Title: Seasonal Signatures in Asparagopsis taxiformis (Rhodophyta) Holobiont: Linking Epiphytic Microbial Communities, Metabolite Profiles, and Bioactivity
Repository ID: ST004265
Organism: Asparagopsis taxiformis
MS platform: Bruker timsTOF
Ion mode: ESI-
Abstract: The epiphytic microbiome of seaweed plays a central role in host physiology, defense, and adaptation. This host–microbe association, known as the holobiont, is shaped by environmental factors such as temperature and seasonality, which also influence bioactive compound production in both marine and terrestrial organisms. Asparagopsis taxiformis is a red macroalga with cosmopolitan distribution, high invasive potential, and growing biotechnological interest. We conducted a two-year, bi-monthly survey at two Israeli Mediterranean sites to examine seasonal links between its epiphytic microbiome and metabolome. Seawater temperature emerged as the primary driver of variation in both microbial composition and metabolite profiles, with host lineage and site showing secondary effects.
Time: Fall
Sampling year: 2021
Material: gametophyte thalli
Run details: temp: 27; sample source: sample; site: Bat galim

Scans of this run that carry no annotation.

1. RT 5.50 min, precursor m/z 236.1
177.1   63
192.1   100

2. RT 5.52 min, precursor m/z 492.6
126.9   100
186.9   43
332.7   54

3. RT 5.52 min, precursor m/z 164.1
121.1   100
136.1   25
149.0   39
164.1   89

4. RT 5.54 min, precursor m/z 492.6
126.9   100
252.7   28

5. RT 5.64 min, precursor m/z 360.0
113.0   74
206.0   98
254.0   76
254.9   96
254.9   84
264.0   100
264.1   86
282.9   80

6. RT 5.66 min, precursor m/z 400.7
126.9   100

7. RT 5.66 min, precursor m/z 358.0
206.0   100
234.0   65
248.1   53
252.9   82
264.1   94
268.0   43
294.9   52

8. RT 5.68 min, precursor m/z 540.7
111.0   16
126.9   100
219.0   56
298.9   15
300.9   36

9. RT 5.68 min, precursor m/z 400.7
126.9   100

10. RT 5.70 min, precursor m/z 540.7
116.9   24
126.9   100
191.0   26
219.0   47
219.0   33
240.8   25
282.8   31
298.7   49
298.9   31

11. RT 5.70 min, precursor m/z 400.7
126.9   100

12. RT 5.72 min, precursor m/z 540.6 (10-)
126.9   92
219.0   24
298.7   18
298.9   100
300.9   20
300.9   96
334.9   15
336.8   27
336.9   15
380.7   27
380.8   15
458.6   17
458.7   17
460.7   18
538.6   35
540.6   38
542.6   34
1285.0   21

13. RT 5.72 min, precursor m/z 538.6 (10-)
108.0   13
126.9   100
139.0   14
219.0   43
242.8   20
298.9   89
299.9   16
300.9   60
332.8   15
334.8   14
376.7   27
378.7   25
378.7   16
380.7   14
538.6   54
538.8   13
540.6   42
1283.7   18

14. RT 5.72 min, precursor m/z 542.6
126.9   100
300.9   28
300.9   29

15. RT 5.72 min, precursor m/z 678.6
126.9   45
252.8   100
254.8   73
261.0   40
354.9   48

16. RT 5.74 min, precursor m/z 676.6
126.9   100
250.8   82
252.8   85
350.8   42
418.8   46
422.8   37

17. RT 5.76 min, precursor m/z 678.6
126.9   100
182.8   30
250.8   31
252.8   34
261.0   43
340.9   29
422.8   43

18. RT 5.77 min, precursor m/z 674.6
126.9   41
250.8   40
252.8   100
420.8   40

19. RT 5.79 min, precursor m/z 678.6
126.9   100
240.7   34
276.8   34
420.8   39

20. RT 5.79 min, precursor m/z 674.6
126.9   100
250.8   26
252.8   43
322.7   30
338.9   25

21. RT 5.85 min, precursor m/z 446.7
126.9   100
160.8   4

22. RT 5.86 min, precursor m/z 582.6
126.9   100
136.9   60
354.8   39

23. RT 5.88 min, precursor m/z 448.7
126.9   100

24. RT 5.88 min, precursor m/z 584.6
126.9   100
127.0   13
231.0   11
356.8   16

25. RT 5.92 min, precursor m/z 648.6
116.9   26
126.9   100
170.4   19
230.8   21
284.9   24
348.8   23
362.8   21
406.8   27
408.8   33
488.8   41
490.8   24
567.8   27

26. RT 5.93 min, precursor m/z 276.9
126.9   100

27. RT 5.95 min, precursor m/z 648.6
126.9   73
182.8   35
266.9   35
326.9   31
350.8   39
408.8   38
428.7   50
486.8   31
488.8   100
489.8   30
490.8   94

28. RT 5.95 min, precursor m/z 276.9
126.9   100
276.9   28

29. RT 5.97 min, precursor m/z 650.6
126.9   100
182.8   21
328.9   20
349.8   27
396.7   22
408.8   33
409.8   30
428.7   20
488.7   28
488.8   43
490.8   94
650.6   24

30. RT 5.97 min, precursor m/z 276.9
126.9   100
233.2   19
276.9   23

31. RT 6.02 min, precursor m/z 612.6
126.9   100

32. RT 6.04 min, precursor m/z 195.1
105.9   100
195.1   95

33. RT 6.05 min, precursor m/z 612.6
126.9   100

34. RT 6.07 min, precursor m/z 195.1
151.1   19
195.1   100

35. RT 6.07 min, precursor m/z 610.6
126.9   100
180.8   43
610.6   41

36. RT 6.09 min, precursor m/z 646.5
116.9   16
126.9   100
250.8   68
252.8   23
280.8   19
288.7   8
314.8   42
316.8   25
322.7   9
392.7   14
394.7   52
396.7   17
486.6   10
488.6   19

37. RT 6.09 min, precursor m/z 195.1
195.1   100

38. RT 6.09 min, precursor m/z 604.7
114.0   39
115.0   100
126.9   54
272.8   8
352.7   13
531.7   8
532.7   29
534.7   19
602.7   11
604.7   17

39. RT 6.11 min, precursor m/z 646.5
126.9   100
248.8   19
250.8   42
252.7   65
286.7   21
314.8   22
316.8   33
322.7   12
378.7   13
392.7   41
394.7   52
396.7   10
484.6   14
486.7   18
488.6   10

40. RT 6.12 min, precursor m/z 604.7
114.0   33
115.0   100
126.9   36
244.8   8
351.8   10
352.8   16
531.7   8
532.7   23
533.7   8
534.7   20
604.7   38

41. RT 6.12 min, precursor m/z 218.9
126.9   100
174.8   20
218.9   18

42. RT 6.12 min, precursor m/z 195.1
194.1   100

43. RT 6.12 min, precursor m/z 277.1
205.2   100

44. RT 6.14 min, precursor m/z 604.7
114.0   42
115.0   100
117.0   12
126.9   35
352.7   7
424.7   8
530.7   7
531.7   15
532.7   34
533.7   9
534.7   8
602.7   6
604.7   20

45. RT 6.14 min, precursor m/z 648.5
126.9   100
250.8   13
252.8   48
254.7   23
314.8   19
316.8   43
392.7   15
394.7   19
486.7   17
488.7   12
490.6   11

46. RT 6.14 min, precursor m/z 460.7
126.9   100

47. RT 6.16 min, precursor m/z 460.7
126.9   100

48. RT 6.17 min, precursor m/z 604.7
114.0   41
115.0   78
126.9   100
182.8   15
250.7   9
350.8   11
352.8   12
530.7   12
532.7   11
604.7   13
604.7   16

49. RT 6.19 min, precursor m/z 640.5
115.0   35
126.9   100
148.9   23
238.8   36

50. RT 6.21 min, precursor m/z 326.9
172.8   100

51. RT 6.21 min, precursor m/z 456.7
126.9   100

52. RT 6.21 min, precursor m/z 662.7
110.5   22
114.0   47
115.0   84
126.9   100
276.8   29
286.8   38
402.8   18
473.8   18
590.7   33
660.7   30
662.7   48

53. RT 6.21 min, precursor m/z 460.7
126.9   100

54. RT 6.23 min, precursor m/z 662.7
112.5   7
114.0   30
115.0   100
126.9   21
258.9   13
286.8   15
288.8   7
589.7   12
590.7   16
591.7   7
592.7   9
660.7   6
662.7   21

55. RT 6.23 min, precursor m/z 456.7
126.9   100

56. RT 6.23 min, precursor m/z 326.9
118.9   100
326.9   92

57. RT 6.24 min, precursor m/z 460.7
297.1   100

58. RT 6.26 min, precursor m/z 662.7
114.0   50
115.0   100
116.0   11
126.9   29
136.9   11
259.9   9
287.8   9
332.8   8
588.7   17
589.7   16
590.7   35
592.7   19
660.7   35
662.7   42

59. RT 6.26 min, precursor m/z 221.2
221.1   100

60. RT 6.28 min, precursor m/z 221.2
221.1   100

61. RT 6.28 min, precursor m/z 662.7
114.0   29
115.0   100
116.0   9
126.9   63
135.9   11
286.9   10
294.9   9
402.8   14
589.7   14
592.7   11
662.7   42

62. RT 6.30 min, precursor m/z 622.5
126.9   100
181.0   15
191.0   18
300.7   19
380.8   46
382.8   63
384.8   19
462.7   16
540.6   20

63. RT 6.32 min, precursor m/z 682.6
114.0   16
115.0   100
118.0   5
126.9   21
258.8   7
422.7   7
423.7   5
424.7   8
442.7   5
608.6   7
610.6   7
680.6   4
682.6   4
682.6   16

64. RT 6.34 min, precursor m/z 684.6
109.7   5
114.0   21
115.0   100
116.0   6
126.9   17
351.8   5
352.8   4
354.8   5
421.7   4
422.7   9
423.7   4
424.7   12
610.6   7
612.6   9
613.6   4
614.6   5
682.6   9
684.6   25

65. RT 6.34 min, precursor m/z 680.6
114.0   23
114.9   4
115.0   100
126.9   11
176.9   4
350.7   10
356.8   6
422.7   5
423.7   5
424.7   8
608.6   5
680.6   20

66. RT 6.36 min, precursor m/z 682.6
114.0   23
115.0   100
126.9   12
303.8   3
348.8   5
350.8   3
421.7   3
422.7   9
424.7   5
609.6   4
610.6   6
680.6   5
682.6   19

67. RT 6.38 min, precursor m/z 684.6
114.0   20
115.0   100
126.9   18
350.7   6
351.8   5
352.7   7
352.7   4
422.7   8
423.7   4
424.7   11
425.7   6
426.7   6
426.7   8
610.6   8
612.6   10
682.6   11
682.6   12
684.6   25

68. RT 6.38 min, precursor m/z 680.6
114.0   38
115.0   100
126.9   25
258.8   5
350.7   10
420.7   6
422.7   6
423.7   5
608.6   5
609.6   6
610.6   9
680.6   14

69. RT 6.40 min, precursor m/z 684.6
114.0   18
115.0   100
117.0   5
126.9   40
350.8   7
351.7   5
352.7   6
358.8   4
422.7   14
424.7   8
426.7   5
610.6   8
612.6   6
682.6   9
684.6   17

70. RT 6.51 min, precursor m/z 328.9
126.9   100

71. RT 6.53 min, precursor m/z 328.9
172.8   100

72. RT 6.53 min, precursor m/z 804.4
126.9   100
162.9   21
216.8   21
226.8   19
248.8   19
252.7   26
276.8   33
462.7   22
484.8   21

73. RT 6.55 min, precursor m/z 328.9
172.8   100

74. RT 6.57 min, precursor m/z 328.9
120.9   75
328.9   100
329.3   69
